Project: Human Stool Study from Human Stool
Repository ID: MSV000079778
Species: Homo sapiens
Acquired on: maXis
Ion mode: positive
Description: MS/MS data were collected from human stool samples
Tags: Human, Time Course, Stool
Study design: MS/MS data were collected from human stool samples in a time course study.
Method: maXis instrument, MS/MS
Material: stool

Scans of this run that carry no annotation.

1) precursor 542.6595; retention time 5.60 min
- > 50 %: 419.225,421.242
- 15–50 %: 102.070,124.082,133.088,177.113,271.147,297.162,298.170,406.217,420.231,422.245
- ≤ 15 %: 143.107,144.079,146.098,155.100,166.090,180.103,221.142,227.124,272.149,287.204,301.154,303.178,304.177,364.231,382.242,393.215,404.204,405.210,407.215,416.179,418.216,481.266,523.329

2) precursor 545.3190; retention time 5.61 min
- > 50 %: 297.164,421.242
- 15–50 %: 271.147,298.169,406.219,419.224,420.232,422.246,545.318
- ≤ 15 %: 102.069,124.080,133.067,133.087,144.078,146.097,147.082,166.087,177.113,180.105,188.109,229.142,272.152,281.158,287.199,296.157,299.174,394.213,403.189,404.202,405.207,407.216,418.216,420.169,423.247,543.301

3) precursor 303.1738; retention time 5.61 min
- > 50 %: 180.104
- ≤ 15 %: 120.082,121.090,162.093,181.107

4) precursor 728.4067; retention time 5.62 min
- > 50 %: 615.323,728.405
- 15–50 %: 138.130,180.106,288.128,405.181,423.191,474.242,502.236,503.242,518.272,587.331,616.321,700.411,701.415,726.359
- ≤ 15 %: 126.057,133.067,166.089,195.114,277.159,281.153,282.149,303.173,339.175,356.205,377.181,378.189,424.187,425.218,475.244,490.260,504.248,588.326,617.314,702.402

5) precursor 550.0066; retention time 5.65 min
- > 50 %: 133.087,177.109
- 15–50 %: 102.068,121.062,124.082,144.078,155.105,166.089,175.094,180.106,208.099,221.128,271.151,297.164,300.164,422.249,423.239,424.243,547.368,548.122,548.366
- ≤ 15 %: 131.066,177.058,202.086,209.084,233.068,242.135,299.168,301.168,307.142,316.084,316.127,327.167,373.198,377.202,427.201

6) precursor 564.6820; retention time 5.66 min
- > 50 %: 133.087
- 15–50 %: 102.069,124.081,155.100,177.113,180.103,251.128
- ≤ 15 %: 89.060,111.075,113.061,115.074,131.070,134.074,134.094,146.095,147.080,159.106,161.108,164.105,166.089,168.110,175.096,178.116,179.115,188.113,194.127,199.128,204.055,219.111,221.142,249.119,313.158,343.169,544.227,551.306,562.308

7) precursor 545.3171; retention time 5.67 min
- > 50 %: 421.240
- 15–50 %: 271.147,297.163,298.169,419.225,420.231,422.243,545.319
- ≤ 15 %: 180.104,272.150,296.156,299.172,404.199,405.211,406.216,407.220,418.217,423.249,543.304

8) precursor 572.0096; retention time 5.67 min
- > 50 %: 133.087,177.113
- 15–50 %: 102.070,124.082,144.078,146.094,166.090,180.102
- ≤ 15 %: 117.094,134.091,155.100,181.107,188.105,193.108,221.137,235.098,239.145,240.142,258.122,265.166,270.086,287.148,301.161,303.173,305.165,309.204,349.188,448.191,449.189,450.148,510.276,511.304,552.309,569.253,569.320,570.317

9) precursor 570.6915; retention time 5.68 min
- > 50 %: 133.087,177.114
- 15–50 %: 102.070,124.083,144.079,166.091,180.103,349.186
- ≤ 15 %: 99.048,111.077,131.070,134.091,146.094,155.073,155.100,162.096,168.060,168.107,175.100,187.117,188.102,190.122,195.103,221.139,243.116,289.170,327.176,350.171,433.159,437.226,438.245,446.197,448.166,523.322,552.338,568.397

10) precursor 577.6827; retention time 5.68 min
- > 50 %: 133.087,177.114
- 15–50 %: 102.069,124.081,146.096,155.101,166.091
- ≤ 15 %: 111.072,129.061,131.071,134.092,137.069,144.077,145.075,152.058,168.106,175.100,180.104,181.103,182.108,188.104,206.087,221.140,227.116,287.142,290.160,301.154,303.171,331.170,433.161,435.228,437.242,452.169,454.183,575.330,575.402

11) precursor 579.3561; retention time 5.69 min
- > 50 %: 133.088
- 15–50 %: 102.069,124.082,155.100,177.113
- ≤ 15 %: 111.075,113.063,134.090,139.034,140.069,144.077,146.096,147.065,166.091,168.111,180.103,181.107,188.104,202.083,217.099,221.140,228.104,249.113,287.147,297.160,301.160,303.172,327.170,342.173,420.234,421.240,454.152,455.201,577.327,577.344,579.356

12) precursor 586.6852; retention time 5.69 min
- > 50 %: 133.087,177.113
- 15–50 %: 102.069,124.082,144.078,146.096,155.099,166.090,188.103,343.169
- ≤ 15 %: 131.071,134.090,159.102,168.108,175.095,178.119,180.101,182.059,190.123,199.127,206.118,210.113,221.140,265.166,297.158,309.195,331.170,349.186,393.211,437.236,462.117,481.265,525.290,569.323,584.664

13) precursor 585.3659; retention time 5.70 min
- > 50 %: 133.087,177.113
- 15–50 %: 102.069,124.082,144.079,146.095,166.090,168.108,180.103,221.139
- ≤ 15 %: 115.075,117.092,121.065,122.067,131.075,134.089,136.075,155.071,155.101,157.089,175.096,181.110,190.122,199.092,199.122,243.115,303.171,343.164,349.185,350.183,393.208,437.243,464.215,481.267,525.292,569.327

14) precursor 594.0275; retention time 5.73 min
- > 50 %: 343.167
- 15–50 %: 102.069,124.082,133.087,177.112,344.169
- ≤ 15 %: 117.090,131.069,146.095,155.101,166.088,180.103,221.136,299.174,345.176,466.239,467.242,470.186,591.322,592.323

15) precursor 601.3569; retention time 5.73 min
- > 50 %: 133.087,177.112
- 15–50 %: 102.069,124.082,144.078,146.093,166.090,168.106,180.104,221.139
- ≤ 15 %: 117.092,131.073,134.091,155.100,175.097,178.117,188.106,190.118,206.115,210.115,255.146,299.175,301.155,302.120,305.157,346.128,349.185,357.186,375.188,393.217,395.169,418.203,463.256,481.179,525.282,584.298

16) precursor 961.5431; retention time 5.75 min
- > 50 %: 463.266,481.276
- 15–50 %: 445.255,464.269,482.280
- ≤ 15 %: 403.242,409.233,421.253,427.244,428.246,446.259,465.270,483.280,503.256

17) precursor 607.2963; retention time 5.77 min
- > 50 %: 180.096,303.162
- ≤ 15 %: 102.065,124.073,133.082,177.107,181.099,182.077,301.145,304.165,357.169,482.216,484.230

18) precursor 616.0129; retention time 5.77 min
- > 50 %: 133.082,177.105
- 15–50 %: 102.064,124.077,131.066,144.071,146.090,166.081,180.097,437.225
- ≤ 15 %: 113.055,155.093,168.102,175.092,181.096,187.032,188.096,190.118,199.122,210.106,221.131,226.080,303.161,305.145,331.173,347.118,347.145,349.171,369.166,393.189,450.199,479.227,481.245,493.241,613.323,614.000

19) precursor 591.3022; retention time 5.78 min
- > 50 %: 343.155
- 15–50 %: 344.158,591.301
- ≤ 15 %: 133.082,166.082,177.107,180.097,330.087,466.216,467.226,468.229

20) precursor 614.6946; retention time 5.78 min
- > 50 %: 133.082,177.106
- 15–50 %: 102.065,124.075,144.072,146.088,155.092,166.082,180.094,221.133,315.049,369.170
- ≤ 15 %: 125.072,131.066,134.084,159.096,168.097,175.079,179.099,199.089,204.067,208.091,227.175,256.078,285.109,286.151,301.150,303.160,316.159,320.112,343.149,345.130,349.164,370.100,491.246,493.239

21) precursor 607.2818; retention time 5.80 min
- > 50 %: 180.093
- 15–50 %: 303.154
- ≤ 15 %: 124.070,181.096,182.071,301.138,304.156,484.218

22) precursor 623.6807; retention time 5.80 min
- > 50 %: 133.079,621.997
- 15–50 %: 102.062,124.074,144.068,146.086,155.090,166.078,177.103,180.092,303.155
- ≤ 15 %: 111.067,134.085,168.097,194.106,196.072,201.157,205.087,220.084,221.128,249.105,273.136,301.139,306.118,314.123,335.137,343.141,464.189,465.196,482.213,485.205,496.205,500.218,539.975,589.251,621.309

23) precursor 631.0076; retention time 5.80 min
- > 50 %: 133.058,133.080,147.072,149.051,177.102
- 15–50 %: 102.063,121.057,124.074,134.059,144.069,146.086,148.074,155.092,165.083,166.080,173.085,180.091,187.101,202.069,221.126,279.124,281.139,297.131,298.136,299.150,325.100,325.139,327.117,329.131,508.168,629.243
- ≤ 15 %: 135.072,188.091,304.160,315.140,629.296

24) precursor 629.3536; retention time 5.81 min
- > 50 %: 133.057,147.073,149.052,297.133
- 15–50 %: 107.044,121.059,133.078,177.082,180.092,279.123,281.138
- ≤ 15 %: 102.064,105.065,124.074,134.061,144.070,148.076,150.056,155.092,159.071,161.087,165.081,166.080,173.083,177.103,187.102,188.096,202.074,221.122,280.127,298.137,299.148,303.152,315.145,327.111,329.130

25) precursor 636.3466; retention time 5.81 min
- > 50 %: 133.079,177.103
- 15–50 %: 102.062,124.074,146.085,155.091
- ≤ 15 %: 111.066,115.067,117.086,131.062,133.057,134.083,144.070,147.072,148.075,149.052,166.078,168.100,175.087,178.105,180.092,194.106,199.112,221.127,243.140,265.148,283.160,299.123,301.141,303.150,331.138,337.128,496.134,508.174,510.187,514.173

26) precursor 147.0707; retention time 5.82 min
- > 50 %: 107.043,131.041,132.048,147.070
- 15–50 %: 91.049,103.048,128.053,145.057
- ≤ 15 %: 51.901,57.059,72.892,77.953,91.994,92.055,93.072,102.941,104.054,105.024,105.098,108.046,114.900,115.045,116.045,116.060,117.063,119.076,119.933,120.049,121.055,127.044,129.057,132.077,133.050,134.024

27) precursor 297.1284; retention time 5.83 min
- > 50 %: 133.056,147.071
- 15–50 %: 105.063,107.042,121.057
- ≤ 15 %: 103.048,119.077,131.040,132.048,134.059,145.054,148.074,149.049,159.070,171.068

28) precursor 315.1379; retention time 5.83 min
- > 50 %: 121.057,133.056
- 15–50 %: 105.063,107.042,147.071,149.049
- ≤ 15 %: 103.048,108.045,122.060,134.059,148.074,150.053,159.069,171.069

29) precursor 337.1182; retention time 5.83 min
- > 50 %: 107.041,133.056,203.025,239.043,337.116
- 15–50 %: 105.063,130.069,133.086,134.059,134.095,135.057,147.070,163.048,164.032,165.051,165.097,177.045,178.042,179.044,181.092,185.012,185.124,186.099,187.051,189.008,190.019,200.078,204.026,206.062,207.017,207.046,211.053,221.030,222.036,240.044,252.131

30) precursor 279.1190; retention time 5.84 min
- > 50 %: 133.056
- 15–50 %: 105.064,107.043,145.055,147.070,159.068,171.068
- ≤ 15 %: 48.915,91.049,103.048,106.070,115.049,116.050,119.080,121.053,128.054,131.039,131.075,132.046,134.060,141.059,144.047,148.068,155.046,157.053,157.087,160.075,167.078,169.063,170.067,172.075,185.086,186.089,222.043,250.080,279.119
